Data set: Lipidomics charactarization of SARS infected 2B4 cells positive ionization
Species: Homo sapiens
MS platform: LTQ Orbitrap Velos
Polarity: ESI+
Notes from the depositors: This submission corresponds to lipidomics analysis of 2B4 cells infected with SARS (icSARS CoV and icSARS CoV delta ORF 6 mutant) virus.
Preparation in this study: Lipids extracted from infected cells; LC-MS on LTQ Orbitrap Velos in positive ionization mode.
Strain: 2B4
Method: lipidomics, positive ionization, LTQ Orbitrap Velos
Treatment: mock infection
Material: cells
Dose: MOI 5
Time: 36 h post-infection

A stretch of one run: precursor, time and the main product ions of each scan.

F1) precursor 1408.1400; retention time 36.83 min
minor (0-5%) at m/z 718.6394	717.6678	1349.1818	686.6324	687.5212.
major (25-100%) at m/z 704.6003	887.6694	703.5902	705.6179	888.6688	886.6816.

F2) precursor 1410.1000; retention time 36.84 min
minor (0-5%) at m/z 888.8571	887.7156	1351.0476	718.6298	717.6857	686.6549.
moderate (5-25%) at m/z 720.5790	721.6108	705.5439.
major (25-100%) at m/z 890.6370	889.6469	706.5668	707.5715	704.6050	703.6093.

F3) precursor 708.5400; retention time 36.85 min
minor (0-5%) at m/z 124.9988.
moderate (5-25%) at m/z 186.0762.
major (25-100%) at m/z 184.0719	185.0755.

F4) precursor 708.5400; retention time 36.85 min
minor (0-5%) at m/z 652.4246	350.2188.
moderate (5-25%) at m/z 185.9944.
major (25-100%) at m/z 183.9998	184.9953.

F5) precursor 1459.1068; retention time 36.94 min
minor (0-5%) at m/z 717.6737.
moderate (5-25%) at m/z 770.6023.
major (25-100%) at m/z 939.6589	756.5828	703.6063.

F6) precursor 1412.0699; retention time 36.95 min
minor (0-5%) at m/z 709.6500	1353.1718	703.7026	791.7926.
moderate (5-25%) at m/z 720.5807	891.6582	707.5762	889.6339	705.7795	890.6445	708.5684	892.6774	704.6406.
major (25-100%) at m/z 706.5808.

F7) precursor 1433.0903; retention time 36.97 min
minor (0-5%) at m/z 729.7000	717.6762	704.2437	731.2733.
moderate (5-25%) at m/z 744.6023.
major (25-100%) at m/z 913.6154	730.5609	703.5654.

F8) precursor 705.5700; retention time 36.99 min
moderate (5-25%) at m/z 186.0763.
major (25-100%) at m/z 184.0718	185.0755.

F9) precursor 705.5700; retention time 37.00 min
moderate (5-25%) at m/z 687.5934	186.0152.
major (25-100%) at m/z 184.0394	185.0149.

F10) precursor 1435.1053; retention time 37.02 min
minor (0-5%) at m/z 731.6154	717.7106	704.5719	730.5263	913.7672	1376.1536	685.6927.
moderate (5-25%) at m/z 746.5876	914.6816.
major (25-100%) at m/z 915.6495	732.5515	703.5837.

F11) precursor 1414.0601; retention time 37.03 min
minor (0-5%) at m/z 709.5135	893.6802.
moderate (5-25%) at m/z 721.5769	722.5870	720.5593	890.7181	1355.0594	891.6465.
major (25-100%) at m/z 707.5757	708.5718	706.5643.

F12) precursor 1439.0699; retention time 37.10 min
minor (0-5%) at m/z 915.6393	918.6580	889.6436	705.7120	735.5992	917.6288.
moderate (5-25%) at m/z 747.6004	746.6096	721.5931	1380.0984	720.5875	916.6564	734.5010	890.6917.
major (25-100%) at m/z 733.5775	732.6064	706.5745	707.5719.

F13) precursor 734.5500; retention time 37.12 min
minor (0-5%) at m/z 376.2453.
moderate (5-25%) at m/z 186.0036.
major (25-100%) at m/z 184.0051	185.0021.

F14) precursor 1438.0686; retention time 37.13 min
minor (0-5%) at m/z 918.7219	705.6688	916.6768	704.6949	731.6975	735.6436	707.5688.
moderate (5-25%) at m/z 746.5931	720.5957	917.6582	915.5900	1379.1423	889.6149	733.6006	734.6050.
major (25-100%) at m/z 732.5853	706.5759.

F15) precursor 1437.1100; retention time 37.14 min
minor (0-5%) at m/z 918.3826	718.5688	744.6873.
moderate (5-25%) at m/z 731.5801	706.6530	707.5863	730.5473	747.7193	748.6512.
major (25-100%) at m/z 916.6703	917.6510	733.5911	704.6101	734.6021	915.6663	732.5837	703.5995	705.6002.

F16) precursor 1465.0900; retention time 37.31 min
minor (0-5%) at m/z 915.6609	734.3434	758.6724	759.5814	707.6507	706.5701.
moderate (5-25%) at m/z 747.6084	746.6003	916.6740	1406.0085.
major (25-100%) at m/z 732.5938	733.5800.

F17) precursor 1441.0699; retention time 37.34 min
moderate (5-25%) at m/z 747.6060	1382.2283	721.6110	748.6831	722.6080	749.7087	723.7081	720.5945	917.7219	918.6942.
major (25-100%) at m/z 734.6100	707.6017	733.5724	708.5951	706.5856	735.6238	732.5999	709.5664.

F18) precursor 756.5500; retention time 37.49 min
minor (0-5%) at m/z 572.4901	573.4750	695.4843.
major (25-100%) at m/z 184.0109	697.4820	696.4716.

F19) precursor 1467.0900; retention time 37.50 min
minor (0-5%) at m/z 760.6282	918.6433	916.7009	761.7004	707.5673.
moderate (5-25%) at m/z 947.7297	748.5928	764.5781	747.6367	703.6231	1408.0685	749.6061	917.7118	746.6973.
major (25-100%) at m/z 733.6144	734.6038	735.6188	732.5994.

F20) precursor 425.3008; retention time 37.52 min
minor (0-5%) at m/z 407.2802	204.1050	368.2621	397.2941	243.0812	165.0412	205.1164	221.1107.
moderate (5-25%) at m/z 257.0763	313.1563	175.1142	233.1638.
major (25-100%) at m/z 369.2397	203.1190.

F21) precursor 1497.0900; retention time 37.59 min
minor (0-5%) at m/z 706.6346	977.7062	794.5070.
moderate (5-25%) at m/z 746.6190	747.6038	778.6245	779.6753	1438.0872	791.6841	948.7083	790.5602	916.7389	915.7716	707.6093.
major (25-100%) at m/z 765.6010	764.5895	733.5901	732.5710.

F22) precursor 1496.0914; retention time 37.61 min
minor (0-5%) at m/z 706.6265.
moderate (5-25%) at m/z 778.6219	746.6182	790.5885	915.6489	1437.0847	947.6567.
major (25-100%) at m/z 764.5934	732.5839.

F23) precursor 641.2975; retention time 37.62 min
minor (0-5%) at m/z 622.9460	583.3835	249.2271	528.3237.
moderate (5-25%) at m/z 339.9849	585.3846.
major (25-100%) at m/z 624.2471	267.2175	584.3634.

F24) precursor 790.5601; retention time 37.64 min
minor (0-5%) at m/z 524.3942.
moderate (5-25%) at m/z 649.5431	606.1878.
major (25-100%) at m/z 605.5565	184.0124.

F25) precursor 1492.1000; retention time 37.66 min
minor (0-5%) at m/z 917.7345	915.7034.
moderate (5-25%) at m/z 1433.0675	747.6195	773.6346	774.6805	748.6826	746.6187	772.6169	942.7501	916.7606	943.6670.
major (25-100%) at m/z 759.6216	733.6129	760.6098	732.5984	758.6254	734.6011.

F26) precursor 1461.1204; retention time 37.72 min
minor (0-5%) at m/z 755.6157	717.6393	754.5723	728.5432	1402.1317.
moderate (5-25%) at m/z 915.6421	729.6379	772.6134	732.6251.
major (25-100%) at m/z 941.6357	758.5688	703.5885.

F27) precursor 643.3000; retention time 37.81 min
minor (0-5%) at m/z 624.6910	309.3645	587.4708	249.2098	251.2199	586.3756.
moderate (5-25%) at m/z 268.2246	269.2502	625.6788	342.0102	340.0919	341.0593.
major (25-100%) at m/z 626.3112	267.2061.

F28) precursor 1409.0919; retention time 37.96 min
minor (0-5%) at m/z 1350.1023	732.7018	677.6016	705.9661	717.6184	704.6672	809.7974.
moderate (5-25%) at m/z 720.5950.
major (25-100%) at m/z 889.6304	706.5991	703.6915.

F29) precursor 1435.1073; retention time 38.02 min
minor (0-5%) at m/z 702.9722	685.6661	717.7522.
moderate (5-25%) at m/z 746.6251.
major (25-100%) at m/z 915.6410	732.5603	703.5986.

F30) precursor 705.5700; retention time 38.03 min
moderate (5-25%) at m/z 687.5676	185.9757.
major (25-100%) at m/z 184.0154	185.0126.
